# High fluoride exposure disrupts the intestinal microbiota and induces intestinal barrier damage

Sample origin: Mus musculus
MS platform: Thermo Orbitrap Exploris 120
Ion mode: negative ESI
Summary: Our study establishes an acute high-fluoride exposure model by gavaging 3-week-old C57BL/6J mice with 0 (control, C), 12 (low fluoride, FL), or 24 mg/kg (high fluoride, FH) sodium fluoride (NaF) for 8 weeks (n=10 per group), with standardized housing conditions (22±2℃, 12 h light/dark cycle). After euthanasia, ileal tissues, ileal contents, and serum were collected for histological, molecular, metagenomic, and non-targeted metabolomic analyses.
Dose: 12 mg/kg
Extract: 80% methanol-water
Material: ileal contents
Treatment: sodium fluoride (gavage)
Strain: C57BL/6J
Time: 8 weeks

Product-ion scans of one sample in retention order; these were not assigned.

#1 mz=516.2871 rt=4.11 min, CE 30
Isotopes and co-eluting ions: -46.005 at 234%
145.0292   6
146.0325   3
163.0394   1
164.0431   1
175.0398   2
176.0429   1
193.0502   2
194.0534   1
321.0970   1
322.1006   2
352.1106   1
516.2823   100

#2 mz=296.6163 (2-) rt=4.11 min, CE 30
79.9570   1
80.9650   1
96.9598   6
253.1359   1
279.1217   1
296.6157   100
463.4688   1
495.2606   2
496.2725   3
497.2798   1

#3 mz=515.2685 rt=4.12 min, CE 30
119.0501   7
145.0291   100
163.0399   14
175.0396   37
193.0502   34
321.0971   33
351.1071   14

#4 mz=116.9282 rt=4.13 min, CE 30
71.0502   1
73.0293   14
99.0087   2
99.9255   2
116.9282   100

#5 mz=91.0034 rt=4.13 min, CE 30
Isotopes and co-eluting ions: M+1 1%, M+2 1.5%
44.9981   100

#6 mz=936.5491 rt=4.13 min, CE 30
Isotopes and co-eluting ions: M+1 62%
512.2670   100
513.2704   8
514.2779   4

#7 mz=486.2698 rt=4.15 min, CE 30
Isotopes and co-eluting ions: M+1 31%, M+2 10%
61.9882   100
440.2724   11

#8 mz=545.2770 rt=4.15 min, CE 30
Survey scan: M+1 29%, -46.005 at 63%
96.9597   2
134.0371   1
149.0607   1
160.0158   1
175.0396   24
176.0436   1
193.0501   11
351.1072   8
545.2770   100

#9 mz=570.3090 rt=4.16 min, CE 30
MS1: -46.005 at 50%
124.0070   6
363.2529   1
479.1951   2
512.2664   1
524.2041   1
525.1999   1
525.3065   4
533.3216   1
534.3247   2
570.3121   100

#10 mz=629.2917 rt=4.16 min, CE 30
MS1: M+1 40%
74.0069   28
86.0243   12
120.0121   8
151.9841   68
165.0554   26
195.0665   19
357.1336   7
369.1307   6
432.3108   44
464.2824   66
476.3004   43
510.2879   100
629.2911   43

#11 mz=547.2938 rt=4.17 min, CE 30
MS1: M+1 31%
465.2605   1
503.2991   1
547.2909   100

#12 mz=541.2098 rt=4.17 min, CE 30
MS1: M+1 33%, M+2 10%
113.0245   4
116.9282   100
117.0189   11
506.1942   4

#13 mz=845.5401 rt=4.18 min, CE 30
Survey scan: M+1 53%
403.2476   5
421.2578   100
422.2616   7
423.2728   97
424.2765   6

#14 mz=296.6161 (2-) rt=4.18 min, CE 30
96.9599   3
296.6156   100
496.2722   3
497.2776   1

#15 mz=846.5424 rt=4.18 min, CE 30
421.2582   27
422.2616   15
423.2732   100
424.2769   11

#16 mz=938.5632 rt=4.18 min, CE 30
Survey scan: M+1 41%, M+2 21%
512.2671   15
513.2690   21
514.2812   100
515.2837   8

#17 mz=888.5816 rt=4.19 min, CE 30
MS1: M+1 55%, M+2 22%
464.2998   100
465.3037   7

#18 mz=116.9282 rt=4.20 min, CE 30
73.0293   9
99.0084   1
99.9256   2
116.9282   100

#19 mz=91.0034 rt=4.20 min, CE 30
44.9981   100

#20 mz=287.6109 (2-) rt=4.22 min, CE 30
63.8817   1
65.8701   1
74.0247   2
79.9572   2
80.9649   2
96.9599   12
227.3160   2
241.0816   1
269.1570   1
287.6108   100
467.4489   1
478.2620   11
479.2680   3
554.1946   1

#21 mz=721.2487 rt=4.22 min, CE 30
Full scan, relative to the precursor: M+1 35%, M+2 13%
93.0345   8
137.0240   100
151.0398   14
165.0554   20
181.0504   9
195.0655   10
524.1671   10
525.1751   13
673.2267   6

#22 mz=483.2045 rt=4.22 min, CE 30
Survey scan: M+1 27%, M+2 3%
96.9598   100
483.2025   13

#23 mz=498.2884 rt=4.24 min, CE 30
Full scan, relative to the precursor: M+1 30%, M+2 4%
498.0939   1
498.2868   100
498.4406   1
498.4780   1

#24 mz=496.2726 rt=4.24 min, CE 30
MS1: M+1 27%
495.2488   1
496.0803   1
496.2713   100
496.4645   1

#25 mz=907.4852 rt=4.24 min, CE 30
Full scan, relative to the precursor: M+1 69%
96.9598   100
483.2039   100
484.2076   8

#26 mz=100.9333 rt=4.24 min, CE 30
55.0188   1
57.0345   2
59.0138   2
73.0294   6
100.9334   100

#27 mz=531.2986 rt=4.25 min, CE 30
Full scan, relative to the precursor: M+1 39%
59.0302   1
59.0343   4
531.2981   100

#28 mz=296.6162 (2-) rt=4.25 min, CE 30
96.9599   3
296.6159   100
496.2720   3
497.2794   1

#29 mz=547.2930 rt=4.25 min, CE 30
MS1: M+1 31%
60.8115   4
547.2922   100

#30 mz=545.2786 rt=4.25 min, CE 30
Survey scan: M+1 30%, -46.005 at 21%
96.9601   1
464.3016   1
465.3018   1
507.2026   1
545.2765   100

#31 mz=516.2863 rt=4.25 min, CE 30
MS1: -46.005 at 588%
515.2863   10
516.0812   1
516.1215   1
516.2835   100
516.4876   1

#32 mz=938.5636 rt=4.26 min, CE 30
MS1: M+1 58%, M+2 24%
514.2823   100
515.2861   7

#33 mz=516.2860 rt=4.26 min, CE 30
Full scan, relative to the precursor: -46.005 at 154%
64.0214   1
80.9653   1
96.9609   1
108.9642   1
305.1237   3
473.2905   2
481.3145   2
516.2852   100

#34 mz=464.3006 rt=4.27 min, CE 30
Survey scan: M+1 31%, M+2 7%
74.0246   6
464.2993   100

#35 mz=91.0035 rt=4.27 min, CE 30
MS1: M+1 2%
44.9981   100

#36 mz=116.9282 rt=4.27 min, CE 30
73.0294   5
99.9255   2
116.9282   100

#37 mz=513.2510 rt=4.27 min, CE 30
56.9197   27
57.0311   100
89.0242   21

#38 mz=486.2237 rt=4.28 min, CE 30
53.9143   1
54.0257   4
61.9882   6
96.9599   4
98.9559   4
98.9639   1
439.2691   1
440.2723   1
486.2217   100

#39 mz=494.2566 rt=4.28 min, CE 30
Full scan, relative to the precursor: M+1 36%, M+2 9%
54.9184   4
448.3039   3
464.2985   1
494.2549   100

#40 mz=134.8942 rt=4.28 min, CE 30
134.8662   10
134.8943   100
134.9154   1
134.9206   1
135.0310   1

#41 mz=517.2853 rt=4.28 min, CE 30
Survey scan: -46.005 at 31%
473.2899   1
517.2852   100

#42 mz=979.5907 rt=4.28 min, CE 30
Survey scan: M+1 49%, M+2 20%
514.2826   100
515.2863   6

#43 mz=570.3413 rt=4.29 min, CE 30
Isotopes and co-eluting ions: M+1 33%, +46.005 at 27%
80.9650   1
124.0071   2
180.0662   7
407.2788   3
408.2825   5
464.2989   1
479.1921   1
526.3531   2
532.1457   2
534.1424   4
535.1470   1
570.3382   100

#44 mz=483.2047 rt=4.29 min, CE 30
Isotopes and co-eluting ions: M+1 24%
96.9599   100
483.2003   16

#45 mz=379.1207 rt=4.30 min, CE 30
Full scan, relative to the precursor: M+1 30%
79.9572   4
80.9653   2
253.1341   5
297.1125   3
299.1198   2
299.1641   16
302.1418   1
335.2216   2
379.1208   100

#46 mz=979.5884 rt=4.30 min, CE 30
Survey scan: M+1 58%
514.2827   100
515.2861   15
516.2850   6

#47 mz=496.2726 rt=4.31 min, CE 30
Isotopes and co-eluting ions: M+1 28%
496.0796   1
496.1194   1
496.2716   100
496.4628   1

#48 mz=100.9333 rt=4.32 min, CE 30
55.0188   1
57.0345   1
59.0137   1
73.0294   4
100.9333   100

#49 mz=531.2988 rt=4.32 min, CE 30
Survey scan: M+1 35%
59.0342   4
463.2884   3
531.2978   100

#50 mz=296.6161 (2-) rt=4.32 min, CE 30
96.9599   3
296.6159   100
496.2722   3
497.2832   1

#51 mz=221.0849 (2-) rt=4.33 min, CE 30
96.9599   77
221.0848   100
345.2091   44
346.2126   11

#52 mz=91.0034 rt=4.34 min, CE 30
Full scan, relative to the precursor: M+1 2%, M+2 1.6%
44.9981   100

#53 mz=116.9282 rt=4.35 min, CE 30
73.0294   3
99.9256   2
116.9282   100

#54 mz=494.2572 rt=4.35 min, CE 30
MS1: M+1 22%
54.9184   4
73.0294   1
80.9648   1
152.9954   1
458.0686   1
464.2997   1
494.2542   100

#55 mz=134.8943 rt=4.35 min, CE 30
134.8664   8
134.8943   100
134.9154   1
134.9207   1
135.0309   1
135.0446   1

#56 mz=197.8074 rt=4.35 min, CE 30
160.8416   25
162.8387   60
197.8074   100

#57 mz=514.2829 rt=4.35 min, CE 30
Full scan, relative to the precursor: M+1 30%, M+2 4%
514.0807   1
514.2822   100
514.4427   1
514.4827   1

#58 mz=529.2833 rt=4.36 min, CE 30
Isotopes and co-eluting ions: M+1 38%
80.9652   1
96.9598   3
98.9559   1
116.9285   2
297.1205   1
483.1709   1
483.3336   1
493.3144   1
529.2821   100

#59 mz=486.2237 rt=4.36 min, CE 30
53.9144   1
54.0223   1
54.0258   4
61.9883   6
96.9600   5
98.9554   1
125.8730   5
422.1931   1
439.2678   3
440.2718   4
486.2228   100

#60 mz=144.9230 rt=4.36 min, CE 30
100.9333   100

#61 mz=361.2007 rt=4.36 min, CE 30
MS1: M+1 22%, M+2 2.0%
315.1958   1
361.2002   100

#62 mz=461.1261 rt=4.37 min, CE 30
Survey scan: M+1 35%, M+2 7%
100.9333   100
399.1256   15
423.2739   5

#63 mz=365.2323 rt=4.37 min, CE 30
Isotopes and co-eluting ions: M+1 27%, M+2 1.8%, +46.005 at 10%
365.1101   1
365.2318   100
365.3280   1
365.3524   1
